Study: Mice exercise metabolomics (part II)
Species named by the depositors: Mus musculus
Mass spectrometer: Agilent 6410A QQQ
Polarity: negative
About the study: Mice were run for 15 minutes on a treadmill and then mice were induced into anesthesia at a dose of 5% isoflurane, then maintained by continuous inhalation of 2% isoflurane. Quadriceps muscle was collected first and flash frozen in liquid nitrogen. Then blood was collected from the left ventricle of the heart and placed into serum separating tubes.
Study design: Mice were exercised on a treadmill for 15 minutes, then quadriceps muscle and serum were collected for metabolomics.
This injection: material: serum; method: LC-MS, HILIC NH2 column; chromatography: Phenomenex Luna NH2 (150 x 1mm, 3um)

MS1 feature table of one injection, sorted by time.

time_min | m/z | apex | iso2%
18.41 | 261.058 | 9.6e2 | -
18.41 | 276.934 | 9.2e2 | -
18.45 | 314.907 | 1.5e3 | -
18.45 | 255.826 | 1.5e3 | -
18.45 | 174.957 | 1.3e3 | -
18.45 | 257.820 | 1.3e3 | -
18.45 | 268.905 | 1.3e3 | -
18.46 | 635.355 | 1.0e3 | -
18.48 | 366.893 | 1.5e3 | -
18.48 | 257.925 | 1.2e3 | -
18.48 | 395.871 | 6.8e2 | -
18.51 | 268.908 | 1.0e3 | -
18.55 | 211.938 | 1.0e3 | -
18.55 | 325.026 | 9.8e2 | -
18.56 | 256.246 | 8.7e2 | -
18.56 | 59.021 | 7.1e2 | -
18.58 | 449.292 | 8.8e2 | -
18.61 | 297.827 | 1.3e3 | -
18.61 | 314.908 | 1.0e3 | -
18.61 | 461.272 | 9.1e2 | -
18.63 | 248.975 | 2.3e3 | -
18.63 | 195.814 | 2.3e3 | -
18.63 | 136.939 | 1.7e3 | -
18.63 | 134.897 | 1.4e3 | -
18.63 | 85.034 | 1.3e3 | -
18.63 | 505.278 | 9.0e2 | -
18.63 | 309.510 | 9.0e2 | -
18.63 | 275.020 | 7.9e2 | -
18.65 | 450.953 | 1.3e3 | -
18.65 | 287.914 | 1.3e3 | -
18.65 | 425.096 | 1.2e3 | -
18.66 | 176.048 | 9.9e2 | -
18.66 | 235.186 | 7.3e2 | -
18.68 | 330.923 | 2.1e3 | -
18.68 | 364.894 | 1.6e3 | -
18.68 | 255.827 | 1.5e3 | -
18.70 | 283.269 | 1.7e3 | -
18.70 | 257.825 | 1.3e3 | -
18.70 | 174.962 | 1.0e3 | -
18.70 | 221.847 | 7.2e2 | -
